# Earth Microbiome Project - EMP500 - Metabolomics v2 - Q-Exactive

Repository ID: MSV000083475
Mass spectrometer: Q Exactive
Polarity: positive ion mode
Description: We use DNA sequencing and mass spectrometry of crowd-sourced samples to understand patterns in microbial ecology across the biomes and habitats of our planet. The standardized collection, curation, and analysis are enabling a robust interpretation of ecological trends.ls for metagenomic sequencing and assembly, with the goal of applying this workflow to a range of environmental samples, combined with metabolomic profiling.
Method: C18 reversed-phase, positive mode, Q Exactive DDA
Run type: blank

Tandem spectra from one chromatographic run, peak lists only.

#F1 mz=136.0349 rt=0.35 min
(122.019 1000) / (113.019 397) / (136.035 339) / (99.003 152) / (97.008 110) / (117.959 52) / (76.933 45) / (104.009 43) / (91.054 34) / (94.943 32)

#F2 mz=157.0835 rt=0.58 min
(115.964 1000) / (157.084 929) / (133.974 557) / (74.938 322) / (92.948 252) / (56.965 116) / (53.940 52)

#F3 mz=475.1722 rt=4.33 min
(475.172 1000) / (391.140 585) / (269.103 270) / (266.976 62) / (218.257 61) / (241.017 51)

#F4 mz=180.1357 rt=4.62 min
(56.965 1000) / (116.002 309) / (97.991 239) / (134.012 111) / (113.964 71) / (131.974 34)

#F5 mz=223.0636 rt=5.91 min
(223.063 1000) / (199.997 333) / (176.980 323) / (177.017 218) / (80.033 149)

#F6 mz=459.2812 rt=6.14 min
(459.279 1000) / (104.968 157) / (122.978 146) / (95.085 135) / (83.086 109) / (441.273 97) / (109.101 89) / (87.934 84) / (148.045 76) / (55.055 76)

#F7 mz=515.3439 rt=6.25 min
(515.344 1000) / (497.334 147) / (104.968 135) / (83.086 102) / (69.070 98) / (122.979 85) / (81.070 76) / (55.055 70) / (95.085 69) / (67.054 68)

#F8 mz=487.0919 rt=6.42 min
(487.091 1000) / (469.302 250) / (69.070 244) / (95.086 186) / (104.968 152) / (55.055 151) / (83.086 148) / (122.979 145) / (126.896 94) / (198.137 88)

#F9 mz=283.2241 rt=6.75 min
(283.224 1000) / (89.060 68) / (114.846 50) / (85.954 43)

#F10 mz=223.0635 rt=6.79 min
(223.064 1000) / (207.032 111) / (209.012 93) / (91.057 83) / (164.067 64) / (149.023 53) / (188.089 41)

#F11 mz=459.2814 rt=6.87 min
(459.281 1000) / (69.070 135) / (122.978 124) / (441.275 86) / (83.086 84) / (104.968 83) / (81.070 82) / (416.299 79) / (117.146 75) / (131.992 69)

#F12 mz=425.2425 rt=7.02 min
(425.242 1000) / (90.977 200) / (220.935 111) / (302.303 77) / (324.847 76)

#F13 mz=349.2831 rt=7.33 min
(349.281 1000) / (179.144 127) / (161.881 80) / (201.891 78)

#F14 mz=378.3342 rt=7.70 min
(378.334 1000) / (142.033 366) / (140.038 168) / (141.041 57) / (314.860 37) / (82.866 34) / (89.906 30)

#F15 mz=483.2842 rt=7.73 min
(483.284 1000) / (176.992 569) / (120.966 168) / (403.317 151) / (186.214 102) / (168.131 80) / (340.408 77) / (166.861 74)

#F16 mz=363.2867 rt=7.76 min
(90.977 1000) / (363.287 534) / (158.964 474) / (226.952 133) / (269.733 40) / (140.036 38)

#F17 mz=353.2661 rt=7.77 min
(353.266 1000) / (90.977 113) / (80.948 107) / (158.964 62) / (250.190 37) / (189.139 36) / (68.083 34)

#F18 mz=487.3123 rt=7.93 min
(487.312 1000) / (104.968 186) / (469.302 171) / (55.055 112) / (69.070 111) / (81.070 101) / (95.085 95) / (109.101 73) / (83.086 71) / (122.978 67)

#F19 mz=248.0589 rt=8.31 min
(124.087 1000) / (125.091 861) / (225.043 163) / (97.136 45) / (109.104 44) / (96.058 43)

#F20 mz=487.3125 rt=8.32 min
(487.313 1000) / (55.055 130) / (104.968 118) / (69.070 105) / (469.301 103) / (122.978 95) / (83.086 89) / (97.101 73) / (122.928 70) / (146.113 69)

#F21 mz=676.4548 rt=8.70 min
(420.215 1000) / (200.952 238) / (64.978 195) / (162.019 193) / (676.455 161) / (336.927 94) / (163.052 53) / (287.898 52) / (188.978 51) / (114.152 49)

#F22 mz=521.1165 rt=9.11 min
(299.061 1000) / (225.043 674) / (223.064 672) / (91.057 184) / (167.055 155) / (281.050 141) / (73.047 51) / (344.978 50) / (393.752 45) / (137.962 44)

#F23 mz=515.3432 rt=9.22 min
(515.344 1000) / (104.968 139) / (69.070 122) / (122.978 107) / (497.333 87) / (55.055 85) / (97.101 72) / (83.086 62) / (95.085 60) / (349.340 55)

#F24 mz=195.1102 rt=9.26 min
(195.107 1000) / (136.048 208) / (110.094 192) / (108.005 154) / (135.044 116) / (116.912 94) / (155.943 87) / (79.940 70)

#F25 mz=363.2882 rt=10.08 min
(90.977 1000) / (158.964 429) / (363.289 299) / (179.143 215) / (226.951 108) / (123.080 76)

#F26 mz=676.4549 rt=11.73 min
(420.216 1000) / (676.452 200) / (200.952 184) / (162.020 135) / (64.978 102) / (609.276 56) / (377.389 48) / (398.234 47) / (313.861 47) / (95.003 45)

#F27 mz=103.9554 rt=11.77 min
(62.929 1000) / (60.081 86)

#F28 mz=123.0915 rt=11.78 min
(123.092 1000) / (82.065 18)

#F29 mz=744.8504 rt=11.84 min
(200.952 1000) / (64.978 470) / (336.927 256) / (404.915 61) / (90.977 49) / (226.951 38) / (158.964 38) / (420.213 36)

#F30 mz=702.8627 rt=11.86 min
(226.951 1000) / (158.964 530) / (90.977 393) / (362.925 84) / (294.938 34)

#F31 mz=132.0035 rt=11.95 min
(88.004 1000) / (97.009 420) / (89.002 355) / (115.964 169) / (98.007 157) / (122.019 113) / (99.003 52) / (117.959 51) / (72.937 50) / (116.972 45)

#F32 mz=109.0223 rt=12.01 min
(86.006 1000) / (67.935 289) / (77.001 146) / (95.012 84) / (88.952 33)

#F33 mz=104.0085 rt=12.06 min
(97.008 1000) / (62.929 354) / (78.997 125) / (99.003 80) / (60.987 38) / (60.958 33)
